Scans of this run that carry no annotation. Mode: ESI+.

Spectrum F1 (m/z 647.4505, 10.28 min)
m/z (Th): 151.1521, 175.0002, 193.1048, 226.9547, 227.1144, 228.0632, 232.1573, 235.1311, 251.0153, 252.8686, 262.8990, 287.1402, 303.2036, 308.1818, 312.2673, 335.1853, 340.3696, 388.2520, 391.2050, 432.9128, 459.2973, 473.2326, 484.2304, 553.2081, 559.2438, 559.2753, 560.2457, 606.2836, 624.9548, 644.2732, 644.5134, 645.3192, 645.3950, 645.4846, 645.5267, 647.4495
intensity: 6, 7, 6, 6, 6, 6, 8, 6, 7, 6, 6, 6, 6, 6, 7, 9, 6, 7, 12, 6, 6, 6, 6, 6, 7, 17, 6, 7, 6, 8, 6, 9, 6, 9, 7, 100

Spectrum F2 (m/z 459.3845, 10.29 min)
m/z (Th): 137.0571, 159.0010, 176.1314, 179.1076, 184.8968, 193.0938, 226.9525, 252.8887, 278.2556, 314.1165, 320.8503, 325.1721, 359.1317, 360.3247, 361.3225, 400.0110, 417.7829, 421.3111, 421.7057, 427.3485, 441.3603, 456.3461, 457.2181, 457.3344, 459.3809
intensity: 4, 4, 4, 4, 4, 6, 4, 4, 3, 5, 3, 4, 5, 13, 3, 5, 4, 4, 4, 5, 3, 3, 5, 4, 100

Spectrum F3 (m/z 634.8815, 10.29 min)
m/z (Th): 47.9529, 62.0911, 137.0898, 158.9660, 226.9487, 360.1433, 361.2017, 362.9236, 425.1829, 430.9134, 434.2534, 435.0855, 435.2475, 447.2105, 459.2159, 460.2267, 461.2337, 462.2274, 473.2369, 474.2393, 487.2494, 533.2554, 534.2519, 535.2696, 536.2744, 546.2456, 561.2852, 562.2879, 563.3005, 564.3090, 589.2729, 590.2833, 599.3688, 607.2906, 608.3054, 631.4631
intensity: 5, 5, 5, 14, 5, 5, 5, 14, 5, 18, 7, 5, 9, 6, 8, 12, 23, 6, 7, 5, 6, 8, 7, 7, 8, 6, 100, 52, 37, 29, 10, 6, 5, 8, 7, 6

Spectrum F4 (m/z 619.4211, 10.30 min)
m/z (Th): 165.1097, 165.1634, 190.1257, 209.8113, 226.9475, 252.1931, 278.1462, 307.0699, 307.1507, 308.1566, 313.2709, 320.9760, 363.1779, 374.1121, 382.8669, 447.2299, 461.2373, 505.2440, 506.2295, 519.2812, 533.2446, 536.5947, 550.2259, 555.3594, 561.2833, 562.2844, 569.0924, 592.2905, 593.2636, 594.2661, 616.3523, 616.3994, 616.4839, 617.4177, 617.4899, 619.4170
intensity: 1, 1, 1, 1, 1, 1, 1, 1, 9, 2, 3, 1, 6, 1, 1, 1, 1, 2, 1, 1, 1, 1, 1, 1, 5, 2, 1, 1, 1, 1, 1, 1, 1, 2, 2, 100

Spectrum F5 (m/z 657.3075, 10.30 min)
m/z (Th): 111.0393, 147.0920, 158.9660, 181.9531, 284.2937, 317.1719, 320.8669, 332.2015, 335.1756, 353.3762, 354.3765, 369.2466, 371.4030, 384.1571, 389.2962, 401.2343, 431.2583, 469.1953, 470.2003, 484.2133, 485.2343, 486.2569, 511.7120, 518.8323, 523.5580, 538.2394, 542.2435, 556.3120, 585.2874, 586.2913, 600.4172, 614.9744, 621.8890, 655.4412, 655.5377, 657.3069
intensity: 2, 2, 2, 2, 8, 2, 2, 2, 2, 2, 2, 2, 2, 2, 2, 2, 2, 3, 3, 2, 2, 2, 2, 2, 2, 3, 2, 2, 2, 2, 2, 2, 2, 3, 2, 100

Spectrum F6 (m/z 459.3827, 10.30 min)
m/z (Th): 226.9436, 240.1894, 251.2773, 309.1066, 320.8619, 353.3356, 360.3315, 361.3154, 392.2940, 393.3555, 399.1678, 400.3337, 433.2777, 439.3016, 439.9693, 440.3242, 456.3507, 457.3230, 459.3813
intensity: 9, 7, 6, 6, 8, 8, 18, 6, 8, 6, 7, 5, 8, 6, 5, 6, 7, 6, 100

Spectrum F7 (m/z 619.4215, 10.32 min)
m/z (Th): 122.0680, 158.9610, 207.1272, 209.1890, 217.1084, 247.1393, 262.1492, 277.1314, 301.0589, 307.1493, 308.0263, 308.1593, 338.1573, 339.1555, 363.1783, 449.3210, 452.4051, 458.2192, 478.9022, 485.3779, 487.2684, 519.2224, 533.2750, 554.4171, 561.2840, 562.2893, 584.5176, 595.5113, 609.3950, 615.4839, 616.3978, 616.4927, 617.2125, 617.4195, 617.4902, 619.4187
intensity: 1, 1, 1, 1, 1, 1, 1, 1, 1, 6, 1, 1, 1, 1, 2, 1, 1, 1, 1, 1, 1, 1, 1, 1, 3, 2, 1, 1, 1, 1, 1, 2, 1, 1, 1, 100

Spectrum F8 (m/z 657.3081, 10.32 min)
m/z (Th): 159.1167, 174.0220, 177.0069, 179.1050, 222.9050, 243.9426, 252.8719, 265.2153, 267.1341, 314.8368, 328.1149, 359.2238, 383.2838, 395.3358, 468.2387, 483.1934, 485.2212, 494.1266, 511.2080, 529.3303, 537.2497, 539.2394, 540.2462, 541.2203, 541.2754, 556.2449, 573.4166, 575.4679, 585.2822, 586.2871, 597.2514, 622.3806, 645.1478, 654.3967, 655.5327, 657.3057
intensity: 2, 2, 2, 2, 2, 2, 2, 2, 2, 2, 2, 2, 2, 2, 2, 2, 2, 2, 2, 2, 2, 5, 4, 3, 2, 2, 2, 2, 4, 4, 2, 2, 2, 3, 2, 100

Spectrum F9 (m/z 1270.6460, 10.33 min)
m/z (Th): 145.1086, 147.0740, 182.0847, 226.9496, 324.2471, 328.7498, 362.9176, 367.2606, 422.1231, 439.1181, 507.3183, 544.3173, 548.2808, 559.1887, 570.7507, 634.1340, 635.3240, 636.3224, 636.5722, 637.3256, 647.3539, 657.3214, 658.3074, 664.2551, 679.3495, 681.4625, 728.7888, 738.7695, 797.1924, 835.3806, 892.2618, 997.0546, 1182.5977, 1204.7537, 1219.6942, 1248.8455
intensity: 6, 5, 5, 16, 5, 5, 6, 5, 7, 5, 5, 5, 5, 5, 5, 5, 100, 43, 5, 23, 6, 10, 4, 6, 5, 5, 5, 5, 5, 5, 5, 8, 5, 5, 5, 5

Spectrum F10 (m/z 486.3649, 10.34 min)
m/z (Th): 171.1172, 188.0412, 199.0271, 216.9253, 223.0982, 226.2576, 245.1284, 279.0200, 311.2625, 313.2109, 317.1082, 331.1178, 347.2377, 352.7984, 353.0589, 361.9286, 375.8896, 391.3371, 449.0078, 451.7957, 457.8060, 467.3540, 478.8108, 482.0654, 483.3461, 484.3447, 484.5246, 486.3637
intensity: 6, 5, 7, 4, 4, 5, 6, 6, 5, 5, 5, 7, 4, 5, 5, 6, 4, 5, 4, 4, 6, 4, 4, 4, 12, 6, 4, 100

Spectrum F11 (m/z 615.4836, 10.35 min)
m/z (Th): 157.0673, 184.1210, 209.1519, 226.9500, 239.0959, 262.1378, 263.2224, 274.1413, 277.1451, 278.2163, 280.9586, 307.1514, 312.7922, 328.0288, 338.1502, 339.2036, 363.1772, 409.1514, 428.2386, 434.1611, 436.3203, 445.2585, 445.3047, 452.7910, 458.3092, 517.7592, 532.3667, 538.2380, 546.1212, 611.4315, 611.9258, 612.4310, 612.9236, 613.4340, 613.7814, 615.4813
intensity: 11, 10, 11, 20, 10, 11, 11, 12, 19, 11, 11, 25, 10, 13, 10, 20, 10, 11, 14, 13, 11, 11, 10, 10, 11, 10, 10, 12, 10, 12, 31, 24, 16, 19, 16, 100

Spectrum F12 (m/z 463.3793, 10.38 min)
m/z (Th): 125.0646, 133.0420, 139.0730, 147.1223, 151.1131, 158.9560, 168.0433, 169.1908, 177.0811, 187.1144, 189.1263, 191.1050, 197.0776, 226.9475, 236.1533, 242.2730, 243.1660, 243.2902, 264.1691, 293.3524, 329.9599, 341.1525, 373.3119, 404.3421, 406.3296, 411.2189, 423.2771, 425.3375, 426.3413, 445.3697, 446.3726, 447.3686, 460.4886, 460.8090, 461.3927, 463.3783
intensity: 14, 12, 23, 10, 11, 10, 13, 11, 12, 14, 12, 13, 10, 11, 14, 30, 11, 15, 11, 10, 12, 13, 11, 13, 12, 11, 11, 38, 10, 18, 12, 11, 13, 12, 17, 100

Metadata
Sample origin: Cyanobacteria
MS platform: maXis
Preparation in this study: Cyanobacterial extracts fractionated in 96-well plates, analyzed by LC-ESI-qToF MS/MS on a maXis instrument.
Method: LC-ESI-qToF MS/MS, maXis
Project: Cyanobacteria
